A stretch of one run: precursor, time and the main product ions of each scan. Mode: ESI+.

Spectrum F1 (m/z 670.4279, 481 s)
(670.430 100),(133.087 12),(667.333 8),(634.416 7),(89.062 7),(667.462 6),(667.423 5),(668.410 4),(634.913 4),(668.475 4),(131.072 4),(177.113 4),(365.144 3),(668.341 3),(197.229 3),(611.273 3),(655.509 3),(337.111 2)

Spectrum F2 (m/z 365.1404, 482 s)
(365.140 100),(363.378 38),(337.207 37),(296.335 14),(338.215 8),(319.196 7),(243.103 6),(355.212 5),(320.203 3),(363.306 3),(105.036 2)

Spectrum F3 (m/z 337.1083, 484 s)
(337.108 100),(335.184 8),(335.348 4),(98.976 4),(145.100 2),(158.998 2),(292.268 2)

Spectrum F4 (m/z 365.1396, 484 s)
(365.141 100),(337.210 31),(363.379 22),(319.195 6),(243.102 6),(296.337 4),(338.210 4),(339.213 3),(297.338 3),(355.222 3),(105.035 2)

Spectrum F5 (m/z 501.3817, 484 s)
(501.382 100),(499.347 2),(498.278 1),(339.224 1),(442.222 1)

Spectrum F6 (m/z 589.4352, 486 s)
(589.435 100),(587.397 11),(586.709 8),(587.044 7),(317.177 4),(586.390 3),(586.438 3),(554.374 3),(411.367 2),(233.080 2),(586.483 2),(555.368 2),(587.719 2),(338.107 1),(587.531 1),(279.228 1),(586.901 1),(267.158 1)

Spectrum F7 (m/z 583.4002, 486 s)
(583.400 100),(581.386 2),(267.158 1),(580.392 1),(117.093 1),(389.257 1),(581.303 1),(268.166 1),(337.105 1),(580.883 1),(557.354 1)

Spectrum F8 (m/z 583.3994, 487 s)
(583.400 100),(580.396 2),(581.399 1),(267.160 1),(580.883 1),(117.093 1),(389.251 1),(317.177 1),(581.298 1),(447.299 1)

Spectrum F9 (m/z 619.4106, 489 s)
(619.411 100),(540.010 45),(583.400 26),(583.900 21),(558.023 17),(477.993 15),(617.432 13),(475.995 9),(584.402 8),(393.974 8),(455.988 8),(415.976 6),(616.398 6),(413.980 5),(331.957 5),(617.313 4),(541.012 4),(351.961 3)

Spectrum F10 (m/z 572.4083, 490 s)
(569.409 100),(337.108 74),(570.410 47),(369.362 28),(261.112 28),(447.296 22),(365.140 20),(505.337 20),(117.092 18),(572.416 18),(368.356 17),(389.256 16),(175.133 16),(563.381 15),(331.214 12),(167.069 11),(87.045 9),(312.302 9)

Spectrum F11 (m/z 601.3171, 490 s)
(601.317 100),(315.099 43),(259.036 18),(527.243 17),(545.253 17),(179.069 16),(499.248 13),(471.180 10),(316.102 6),(501.263 5),(528.244 5),(546.257 5),(443.185 4),(500.250 4),(177.030 3),(472.182 3),(445.198 2),(599.415 2)

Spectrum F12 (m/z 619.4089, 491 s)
(619.410 100),(540.010 42),(583.400 20),(477.994 17),(583.900 16),(558.021 12),(617.430 9),(455.992 8),(393.975 8),(584.403 8),(475.998 7),(415.976 6),(413.979 5),(541.015 4),(331.955 4),(617.327 3),(351.962 3),(131.072 3)

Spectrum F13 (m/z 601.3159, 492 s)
(601.316 100),(315.099 42),(259.036 17),(545.253 17),(179.069 17),(527.242 16),(499.247 12),(471.179 9),(316.102 6),(501.261 6),(528.245 5),(546.256 5),(443.183 4),(177.030 3),(500.249 3),(472.182 2),(427.188 2),(445.199 2)

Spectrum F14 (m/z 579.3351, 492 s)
(262.997 100),(180.990 51),(235.001 38),(244.987 17),(319.060 16),(264.000 12),(199.001 11),(237.053 10),(216.991 8),(449.196 8),(162.979 8),(375.123 7),(393.132 7),(219.007 6),(152.995 5),(281.008 5),(291.064 4),(275.072 4)

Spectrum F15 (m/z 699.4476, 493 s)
(699.446 100),(663.438 10),(663.938 7),(697.475 6),(696.464 4),(131.070 3),(696.962 3),(696.379 3),(697.906 3),(117.090 3),(697.381 3),(664.445 2),(467.313 2),(670.439 2),(337.105 1),(631.418 1),(215.133 1),(563.393 1)

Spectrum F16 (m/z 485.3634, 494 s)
(485.361 100),(483.392 20),(482.400 5),(482.290 4),(482.340 4),(465.395 2),(483.303 2),(109.100 2),(443.318 2),(464.393 1),(133.102 1),(277.173 1),(424.333 1)

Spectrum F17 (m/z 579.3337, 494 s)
(262.996 100),(180.990 45),(235.001 27),(244.985 21),(319.059 16),(199.002 10),(237.053 10),(264.000 9),(219.005 9),(577.374 9),(577.410 9),(152.995 8),(216.991 7),(576.701 7),(577.039 7),(576.409 7),(449.198 7),(162.981 6)

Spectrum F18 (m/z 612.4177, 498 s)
(612.419 100),(609.411 3),(610.410 2),(609.353 1),(269.137 1),(175.135 1),(609.916 1),(117.091 1),(389.170 1),(317.174 1),(610.496 1)

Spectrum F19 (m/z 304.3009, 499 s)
(304.302 100),(80.051 24)

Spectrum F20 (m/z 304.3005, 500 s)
(304.301 100),(80.051 31)

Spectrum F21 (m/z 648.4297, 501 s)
(337.106 100),(648.429 82),(612.420 19),(612.920 15),(645.417 14),(338.110 11),(645.752 10),(613.423 8),(646.085 7),(646.436 4),(131.070 3),(645.078 2),(645.353 2)

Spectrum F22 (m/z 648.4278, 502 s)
(648.429 100),(337.106 92),(612.417 27),(612.917 16),(645.421 11),(338.110 10),(613.420 8),(645.751 7),(645.068 6),(646.416 4),(646.087 3),(131.071 3),(613.925 2)

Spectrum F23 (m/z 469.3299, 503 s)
(187.037 100),(466.537 59),(469.334 28),(467.544 19),(188.038 12),(467.328 9),(401.298 8),(466.405 7),(205.048 6),(467.410 5),(466.326 4)

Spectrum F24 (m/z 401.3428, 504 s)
(399.310 100),(137.061 29),(311.297 17),(399.215 9),(177.091 8),(163.074 7),(135.118 6),(191.107 5),(105.035 5),(398.345 4)

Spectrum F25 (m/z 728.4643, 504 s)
(728.465 100),(725.503 13),(725.840 11),(726.170 8),(692.456 7),(726.487 5),(692.961 4),(725.446 4),(693.462 3),(726.842 3),(726.430 2),(724.811 2),(131.072 2),(726.578 2),(725.144 2),(693.966 2),(708.793 2),(712.593 2)

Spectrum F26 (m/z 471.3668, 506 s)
(471.367 100),(187.036 10),(469.332 4),(95.084 1),(468.351 1),(121.101 1),(151.077 1),(453.334 1),(183.116 1),(338.107 1),(188.040 1)

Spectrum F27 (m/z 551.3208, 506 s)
(551.320 100),(549.382 11),(477.244 10),(548.020 9),(548.518 8),(449.252 8),(451.270 7),(548.355 7),(495.251 7),(548.394 6),(549.306 6),(549.528 6),(133.086 6),(338.112 5),(519.303 5),(507.302 3),(89.064 3),(507.346 3)

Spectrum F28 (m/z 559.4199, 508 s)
(559.419 100),(557.361 20),(557.014 16),(556.681 15),(557.691 12),(519.310 6),(172.135 4),(556.369 3),(240.918 3),(533.004 3),(520.311 3),(557.482 2),(357.204 2),(557.250 2),(135.116 2),(421.293 2),(556.447 2),(556.502 2)

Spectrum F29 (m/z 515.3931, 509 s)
(515.392 100),(513.373 10),(477.335 4),(478.334 3),(512.449 3),(475.313 3),(513.281 3),(512.400 2),(513.451 2),(512.335 2),(473.309 2),(355.268 2)

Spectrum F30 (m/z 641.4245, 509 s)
(641.433 100),(639.424 5),(638.438 3),(337.104 3),(325.195 2),(639.898 2),(638.513 1),(338.106 1),(639.352 1),(305.159 1),(117.090 1),(233.169 1),(638.894 1),(639.517 1),(447.291 1),(611.402 1)

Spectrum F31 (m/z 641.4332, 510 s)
(641.434 100),(639.424 3),(337.103 2),(638.442 2),(305.159 2),(638.397 2),(325.200 1),(638.911 1),(117.093 1),(639.331 1),(638.529 1),(639.701 1),(338.103 1),(175.134 1),(349.187 1),(621.052 1),(99.080 1),(157.122 1)

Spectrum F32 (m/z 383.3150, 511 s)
(383.314 100),(381.125 7),(339.218 5)

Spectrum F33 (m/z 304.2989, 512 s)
(304.300 100),(80.049 39)

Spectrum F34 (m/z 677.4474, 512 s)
(677.447 100),(365.136 59),(337.104 31),(641.434 27),(641.933 16),(366.139 13),(675.497 9),(642.434 7),(674.436 7),(675.447 6),(338.107 5),(642.943 5),(674.768 4),(131.071 3),(674.496 3),(674.094 3),(675.926 2),(117.091 2)

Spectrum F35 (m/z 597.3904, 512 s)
(597.391 100),(595.349 5),(595.396 5),(261.111 4),(594.401 4),(574.393 4),(594.375 3),(595.878 3),(221.152 2),(177.111 2),(595.552 2),(574.882 2),(594.882 1),(428.230 1),(109.102 1),(262.120 1),(470.260 1),(117.088 1)

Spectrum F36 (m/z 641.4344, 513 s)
(641.435 100),(639.408 1),(117.091 1),(325.198 1),(621.418 1),(303.139 1),(337.102 1),(505.333 1)

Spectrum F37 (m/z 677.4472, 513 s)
(677.447 100),(365.135 45),(641.436 24),(337.104 23),(641.939 18),(674.432 9),(366.138 8),(642.436 8),(675.461 7),(675.486 7),(674.097 6),(674.763 5),(131.070 4),(338.108 3),(675.095 3),(642.944 2),(674.945 1)

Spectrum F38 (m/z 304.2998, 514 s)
(304.299 100),(80.049 22)

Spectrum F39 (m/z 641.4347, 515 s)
(641.435 100),(117.091 1),(571.395 1),(639.445 1),(638.417 1),(621.406 1),(389.247 1),(337.105 1),(305.154 1),(620.732 1),(325.196 1),(621.064 1),(331.210 1),(572.397 1)

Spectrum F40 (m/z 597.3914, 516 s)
(597.390 100),(574.891 4),(574.387 4),(595.411 4),(595.384 4),(261.128 3),(594.388 3),(595.316 2),(576.712 2),(337.105 1),(594.335 1),(575.898 1),(575.394 1),(233.175 1),(594.894 1),(115.075 1),(259.107 1),(545.362 1)

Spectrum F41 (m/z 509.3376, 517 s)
(509.337 100),(507.366 19),(467.341 14),(469.320 10),(465.334 9),(506.430 7),(506.327 7),(173.081 6),(506.386 6),(107.085 5),(89.061 5),(133.090 5)

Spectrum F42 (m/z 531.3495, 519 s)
(531.353 100),(529.406 9),(529.366 8),(528.321 3),(121.098 3),(491.312 3),(529.479 3)

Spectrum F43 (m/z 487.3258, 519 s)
(485.360 100),(445.311 17),(485.274 12),(423.345 10),(484.378 9)

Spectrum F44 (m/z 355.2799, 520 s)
(355.280 100),(222.903 5)

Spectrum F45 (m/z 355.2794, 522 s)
(355.280 100),(353.271 6),(242.278 5)

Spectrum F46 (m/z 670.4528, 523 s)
(670.452 100),(668.747 12),(667.419 3),(667.512 3),(668.509 2),(644.741 2),(645.075 1),(667.080 1),(668.433 1),(131.068 1),(645.411 1),(337.103 1),(667.754 1),(365.130 1),(313.201 1),(668.383 1),(668.948 1),(117.090 1)

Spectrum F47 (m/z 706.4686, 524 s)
(706.465 100),(670.453 20),(670.956 16),(365.134 15),(542.439 12),(671.457 7),(131.070 3),(543.441 3),(703.441 3),(703.483 3),(541.465 3),(704.451 2),(158.080 2),(366.137 2),(703.573 2),(684.431 2),(684.780 2),(184.072 2)

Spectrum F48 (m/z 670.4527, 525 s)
(670.453 100),(668.747 8),(667.508 1),(117.089 1),(389.247 1),(644.742 1),(645.076 1),(337.104 1),(175.132 1),(667.424 1),(668.913 1),(668.480 1),(645.406 1),(233.174 1),(668.417 1),(131.069 1)

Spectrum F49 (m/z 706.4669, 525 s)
(706.466 100),(670.453 24),(670.956 17),(365.134 13),(671.458 10),(703.488 4),(542.444 3),(541.460 3),(366.140 3),(131.068 3),(184.074 2),(671.958 2),(704.506 2),(337.103 1),(543.448 1),(540.463 1),(704.448 1),(704.581 1)

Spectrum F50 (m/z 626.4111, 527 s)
(626.409 100),(623.030 65),(624.721 54),(624.031 17),(623.372 7),(603.406 6),(600.711 5),(541.004 5),(601.046 4),(622.026 4),(478.991 4),(601.382 3),(624.425 3),(624.392 3),(603.911 3),(491.308 2),(131.070 2),(624.496 2)

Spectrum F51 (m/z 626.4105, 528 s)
(626.408 100),(623.029 66),(624.721 56),(624.032 15),(601.047 7),(623.390 6),(600.717 6),(541.004 4),(601.390 4),(603.409 4),(624.412 4),(540.001 4),(131.070 4),(624.583 3),(337.103 3),(622.923 2),(623.716 2),(559.019 2)

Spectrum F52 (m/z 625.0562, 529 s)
(622.026 100),(623.029 17),(540.003 10),(625.056 7),(477.987 4),(558.012 4),(393.968 2),(475.991 2)

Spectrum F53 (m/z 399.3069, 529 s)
(399.306 100),(397.327 21),(311.292 7),(397.426 4)

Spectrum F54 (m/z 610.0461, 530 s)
(610.045 100),(607.342 14),(608.037 13),(608.371 11),(586.368 9),(131.069 7),(586.040 6),(607.443 6),(586.702 5),(587.044 4),(337.104 4),(117.090 3),(261.128 3),(590.712 3),(587.375 3),(591.044 2),(267.155 2),(608.477 2)

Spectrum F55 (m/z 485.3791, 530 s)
(485.379 100),(483.338 11),(167.103 2),(149.129 2),(165.090 2)

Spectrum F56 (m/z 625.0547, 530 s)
(622.024 100),(623.027 18),(540.001 11),(625.052 5),(477.985 4),(558.012 4),(475.992 3)

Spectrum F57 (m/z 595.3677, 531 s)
(595.370 100),(593.325 24),(571.697 15),(571.367 10),(593.405 9),(593.704 7),(459.322 4),(592.412 4),(537.269 4),(592.472 4),(572.030 3),(117.090 3),(593.494 3),(572.369 3),(131.069 3),(470.260 3),(576.033 2),(576.474 2)

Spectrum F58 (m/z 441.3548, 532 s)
(438.499 100),(439.502 45),(438.345 17),(287.236 12),(439.346 11),(135.116 7),(423.354 6),(233.185 6),(189.162 6),(191.175 5),(177.162 5),(109.100 5),(121.098 5),(235.165 5),(149.093 4),(149.131 4),(215.175 4),(163.105 4)

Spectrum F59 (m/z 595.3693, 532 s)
(595.369 100),(593.368 14),(593.699 13),(593.420 8),(571.690 7),(571.367 6),(131.068 5),(316.195 4),(593.496 4),(572.031 4),(592.408 3),(167.066 3),(592.473 3),(581.687 3),(592.534 3),(459.315 2),(576.468 2),(337.098 2)

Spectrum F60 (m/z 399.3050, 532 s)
(399.306 100),(397.325 30),(311.291 8),(383.324 4),(312.293 4),(133.103 3)

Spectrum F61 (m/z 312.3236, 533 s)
(312.323 100),(149.058 39),(88.077 13),(105.033 12)

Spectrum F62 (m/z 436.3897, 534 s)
(436.390 100),(149.094 4),(135.115 3),(287.235 3),(419.327 2),(69.072 2),(123.116 2),(151.122 1),(95.087 1)

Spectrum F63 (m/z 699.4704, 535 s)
(699.470 100),(459.315 7),(674.437 6),(674.099 5),(674.770 4),(697.457 4),(696.092 4),(696.422 3),(695.761 3),(460.319 2),(117.090 2),(697.968 2),(337.103 2),(175.131 2),(679.450 1),(678.758 1),(696.538 1),(447.288 1)

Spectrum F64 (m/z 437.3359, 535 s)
(437.337 100),(287.237 10),(419.326 9),(135.114 6),(149.096 6),(435.264 6),(191.176 5),(435.350 4),(107.084 4),(423.353 4),(235.160 4),(177.162 4),(137.091 4),(173.131 4),(133.095 4),(233.188 3),(123.116 3),(435.408 3)

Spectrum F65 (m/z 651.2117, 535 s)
(337.101 100),(649.412 32),(338.104 22),(648.418 11),(648.922 8),(585.405 2)

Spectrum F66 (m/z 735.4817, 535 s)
(735.481 100),(699.469 17),(699.972 14),(700.469 8),(337.100 7),(733.478 5),(733.133 4),(732.802 3),(732.455 3),(733.801 2),(131.068 2),(700.962 1),(731.971 1),(733.961 1),(103.077 1),(338.106 1),(175.131 1),(732.104 1)

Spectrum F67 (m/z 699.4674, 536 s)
(699.468 100),(674.099 2),(674.433 2),(674.766 2),(697.453 1),(696.420 1),(696.087 1),(175.131 1),(447.289 1),(679.436 1),(389.244 1),(337.101 1),(117.089 1),(695.758 1),(675.105 1),(697.961 1),(554.369 1),(226.949 1)

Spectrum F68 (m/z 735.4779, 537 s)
(735.477 100),(699.467 20),(699.971 17),(700.470 6),(337.098 6),(733.475 3),(733.530 3),(131.067 3),(700.972 3),(423.316 2),(732.483 2),(732.790 2),(733.135 2),(732.528 2),(712.784 2),(338.108 1),(733.974 1),(732.114 1)

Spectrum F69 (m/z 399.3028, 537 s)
(399.303 100),(383.324 9),(311.289 9),(397.328 5),(365.314 5),(123.116 4),(157.102 4),(175.109 4),(247.242 4),(161.092 4),(197.127 4),(159.114 3),(131.079 3),(173.127 3),(397.289 3),(337.102 3)

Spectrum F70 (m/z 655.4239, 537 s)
(655.424 100),(338.103 41),(337.099 34),(652.060 11),(653.435 10),(652.400 10),(339.107 7),(635.064 5),(634.734 5),(632.421 5),(632.923 4),(651.725 4),(635.398 3),(652.733 3),(131.066 3),(630.069 2),(633.423 2),(117.088 2)

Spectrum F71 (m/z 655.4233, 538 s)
(655.423 100),(337.099 37),(338.102 35),(339.105 8),(652.402 8),(653.424 7),(652.060 6),(632.920 4),(632.416 4),(653.921 4),(635.065 3),(652.729 3),(652.922 3),(634.730 3),(651.719 2),(633.419 2),(131.065 2),(653.504 2)

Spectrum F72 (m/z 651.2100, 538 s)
(337.099 100),(338.102 22),(649.410 12),(339.103 3)

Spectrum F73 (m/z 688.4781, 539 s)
(686.438 100),(686.941 71),(117.089 68),(505.325 66),(685.465 61),(389.244 55),(447.283 52),(233.170 52),(175.128 47),(621.406 47),(563.370 42),(655.425 35),(331.203 33),(655.923 32),(157.119 30),(679.454 27),(622.405 26),(506.333 26)

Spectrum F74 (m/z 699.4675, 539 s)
(699.468 100),(365.130 1),(505.327 1),(389.246 1),(447.286 1),(674.436 1),(697.468 1),(117.089 1),(563.370 1)

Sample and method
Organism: Homo sapiens
Mass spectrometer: impact
Study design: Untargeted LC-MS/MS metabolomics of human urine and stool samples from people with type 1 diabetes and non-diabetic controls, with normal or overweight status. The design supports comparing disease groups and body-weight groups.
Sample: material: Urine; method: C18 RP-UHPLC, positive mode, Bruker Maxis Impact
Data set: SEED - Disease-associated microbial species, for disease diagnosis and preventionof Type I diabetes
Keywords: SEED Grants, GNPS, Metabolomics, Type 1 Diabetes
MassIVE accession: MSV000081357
